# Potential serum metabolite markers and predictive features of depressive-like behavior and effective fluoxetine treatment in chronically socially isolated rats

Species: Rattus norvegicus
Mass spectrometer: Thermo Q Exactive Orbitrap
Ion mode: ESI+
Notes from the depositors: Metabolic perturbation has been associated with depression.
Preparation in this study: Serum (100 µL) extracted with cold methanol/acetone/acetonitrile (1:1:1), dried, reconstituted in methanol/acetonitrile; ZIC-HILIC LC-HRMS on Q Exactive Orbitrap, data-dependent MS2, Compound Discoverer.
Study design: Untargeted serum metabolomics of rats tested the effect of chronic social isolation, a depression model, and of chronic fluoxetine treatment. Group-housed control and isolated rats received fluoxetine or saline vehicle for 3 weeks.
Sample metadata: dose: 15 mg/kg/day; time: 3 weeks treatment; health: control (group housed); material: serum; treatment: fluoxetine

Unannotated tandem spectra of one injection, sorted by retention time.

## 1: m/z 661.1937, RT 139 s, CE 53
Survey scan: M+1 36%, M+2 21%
m/e  RelativeIntensity
55.9502  17
59.0051  17
125.0159  100
127.0128  77
325.2729  23

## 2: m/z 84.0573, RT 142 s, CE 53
m/e  RelativeIntensity
56.0500  100
58.2818  38

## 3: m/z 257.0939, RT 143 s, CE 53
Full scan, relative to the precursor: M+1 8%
m/e  RelativeIntensity
58.0292  20
62.9782  19
125.0553  19
127.0127  34
128.0162  35
129.0660  21
132.0768  36
143.0818  24
257.0941  100

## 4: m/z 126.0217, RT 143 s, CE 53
m/e  RelativeIntensity
52.2916  66
54.7968  70
63.1410  67
67.6845  73
89.2860  85
99.6352  83
126.0191  100

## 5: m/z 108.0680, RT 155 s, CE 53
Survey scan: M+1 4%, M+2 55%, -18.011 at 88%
m/e  RelativeIntensity
55.7612  75
57.3489  88
62.2665  91
63.8451  87
64.5263  93
64.9515  77
68.3430  79
70.4058  86
72.1559  100
73.7440  93

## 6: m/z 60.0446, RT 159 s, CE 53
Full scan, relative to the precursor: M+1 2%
m/e  RelativeIntensity
56.2784  1
60.0449  100

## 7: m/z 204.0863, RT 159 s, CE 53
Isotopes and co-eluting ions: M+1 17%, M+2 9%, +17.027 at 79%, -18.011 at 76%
m/e  RelativeIntensity
55.0547  32
55.9623  36
90.0556  43
100.0282  38
110.0603  47
125.0159  56
152.0614  55
153.0705  100

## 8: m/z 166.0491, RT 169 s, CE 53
m/e  RelativeIntensity
61.0021  1
63.0233  4
65.0389  3
66.0467  1
72.9842  2
74.9997  1
89.0388  29
90.0467  11
98.9999  16
125.0157  100
148.0396  1
166.0524  2

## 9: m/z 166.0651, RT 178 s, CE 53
m/e  RelativeIntensity
59.0626  6
61.0021  5
63.0233  4
65.0389  2
66.0467  1
72.9842  3
74.9998  1
89.0388  30
90.0467  12
98.9999  17
125.0157  100

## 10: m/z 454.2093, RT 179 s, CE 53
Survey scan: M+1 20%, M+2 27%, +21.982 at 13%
m/e  RelativeIntensity
70.0094  25
91.9522  91
105.0451  24
125.0156  100
161.2115  34
217.9933  32
393.2610  31

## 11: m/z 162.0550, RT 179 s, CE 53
m/e  RelativeIntensity
55.0547  1
57.9876  3
58.0656  100
58.9955  81
65.0389  3
68.0498  2
73.0109  7
76.0218  2
82.0654  3
83.0731  1
86.9901  13
88.0395  1
89.0387  2
99.0266  18
100.0219  1
105.0008  7
116.0535  8
145.0321  5
162.0581  23

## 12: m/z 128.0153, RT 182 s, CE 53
m/e  RelativeIntensity
51.9954  7
68.9352  8
78.0470  52
78.0505  11
90.0422  39
91.0501  17
102.0468  76
128.0161  100

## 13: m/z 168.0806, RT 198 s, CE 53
m/e  RelativeIntensity
63.0233  4
65.0389  2
66.0468  1
74.9813  2
76.9969  1
89.0389  28
90.0467  11
100.9970  16
127.0128  100
145.0651  1
168.0815  1

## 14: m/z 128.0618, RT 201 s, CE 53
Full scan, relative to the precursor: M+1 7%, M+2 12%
m/e  RelativeIntensity
78.0467  8
90.0421  8
91.0501  3
102.0006  4
102.0468  14
128.0624  100

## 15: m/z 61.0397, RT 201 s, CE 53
m/e  RelativeIntensity
61.0401  100

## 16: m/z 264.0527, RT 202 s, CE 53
m/e  RelativeIntensity
56.3662  65
62.1178  74
67.1519  67
81.6394  71
91.6473  74
91.9513  100
105.7588  76
130.5888  71
139.7000  73
153.2277  83

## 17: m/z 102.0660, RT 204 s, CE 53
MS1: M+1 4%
m/e  RelativeIntensity
61.0401  100

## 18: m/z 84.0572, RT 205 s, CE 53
m/e  RelativeIntensity
56.0500  100
66.0552  36

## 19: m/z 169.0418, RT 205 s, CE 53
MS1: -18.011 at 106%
m/e  RelativeIntensity
61.0935  3
63.0234  4
89.0389  11
90.0422  29
91.0501  11
100.9968  11
102.0004  10
124.9996  3
125.9623  3
127.0127  34
128.0159  100
151.0598  6

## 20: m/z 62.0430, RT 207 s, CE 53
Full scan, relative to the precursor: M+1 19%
m/e  RelativeIntensity
62.0371  61
62.0435  100

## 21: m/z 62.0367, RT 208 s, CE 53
m/e  RelativeIntensity
62.0371  58
62.0435  100

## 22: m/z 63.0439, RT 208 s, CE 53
m/e  RelativeIntensity
63.0443  100

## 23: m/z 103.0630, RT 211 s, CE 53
m/e  RelativeIntensity
61.0401  100
62.0371  32
62.0434  48

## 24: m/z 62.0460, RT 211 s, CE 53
m/e  RelativeIntensity
62.0371  65
62.0434  100

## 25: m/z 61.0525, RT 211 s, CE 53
m/e  RelativeIntensity
61.0401  100

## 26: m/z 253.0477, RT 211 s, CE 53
m/e  RelativeIntensity
56.5415  77
86.5710  97
99.0501  100

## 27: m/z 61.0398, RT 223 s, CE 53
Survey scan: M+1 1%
m/e  RelativeIntensity
61.0401  100

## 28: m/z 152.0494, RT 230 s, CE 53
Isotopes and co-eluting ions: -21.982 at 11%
m/e  RelativeIntensity
58.9954  5
61.0021  100
79.0256  6
87.0177  32
90.0003  14
91.9490  5
105.0411  8
108.0107  6
110.0610  3
134.0266  7
146.1324  3
152.0501  6

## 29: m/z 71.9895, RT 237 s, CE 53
m/e  RelativeIntensity
51.0414  30
54.5548  30
55.0547  100
57.0577  82
57.7229  34
62.4023  34

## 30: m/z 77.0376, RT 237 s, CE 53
m/e  RelativeIntensity
52.9313  90
59.7256  100

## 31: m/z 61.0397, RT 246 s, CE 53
m/e  RelativeIntensity
61.0401  100

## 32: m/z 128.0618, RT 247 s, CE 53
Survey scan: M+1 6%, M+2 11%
m/e  RelativeIntensity
78.0467  6
81.0846  2
90.0421  7
91.0500  5
100.9974  3
102.0002  2
102.0467  15
105.9943  2
128.0625  100

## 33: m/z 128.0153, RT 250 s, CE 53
m/e  RelativeIntensity
78.0467  35
90.0423  30
91.0499  18
94.9383  6
102.0003  15
102.0467  48
128.0160  100

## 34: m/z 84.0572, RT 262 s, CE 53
m/e  RelativeIntensity
51.9396  55
56.0117  55
56.0498  100

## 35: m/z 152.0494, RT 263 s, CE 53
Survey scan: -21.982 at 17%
m/e  RelativeIntensity
58.9954  8
61.0021  100
87.0176  27
88.1109  8
89.9999  10
122.0629  8
134.0268  13
152.0503  8

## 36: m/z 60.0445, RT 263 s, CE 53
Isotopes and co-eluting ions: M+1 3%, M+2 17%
m/e  RelativeIntensity
60.0448  100
60.0812  23

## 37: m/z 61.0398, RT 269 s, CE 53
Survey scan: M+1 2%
m/e  RelativeIntensity
61.0401  100

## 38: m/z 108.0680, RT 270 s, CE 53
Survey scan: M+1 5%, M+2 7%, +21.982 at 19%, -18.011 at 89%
m/e  RelativeIntensity
53.3238  100
53.5298  76
53.7371  89
59.4484  83
67.1472  92

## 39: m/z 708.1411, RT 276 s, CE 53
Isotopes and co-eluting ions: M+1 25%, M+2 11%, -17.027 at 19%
m/e  RelativeIntensity
60.0314  20
91.9472  40
91.9526  75
106.0657  46
134.0609  100
206.0327  24
309.9707  24
312.8271  23
376.3125  29
695.3398  27

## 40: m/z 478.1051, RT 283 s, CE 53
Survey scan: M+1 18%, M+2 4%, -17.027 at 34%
m/e  RelativeIntensity
58.9489  19
80.0457  21
82.0460  19
83.0582  23
98.9278  19
106.0652  29
108.9665  23
113.1020  23
134.0606  100
187.9856  22
240.1915  25
291.7716  25
398.2676  24
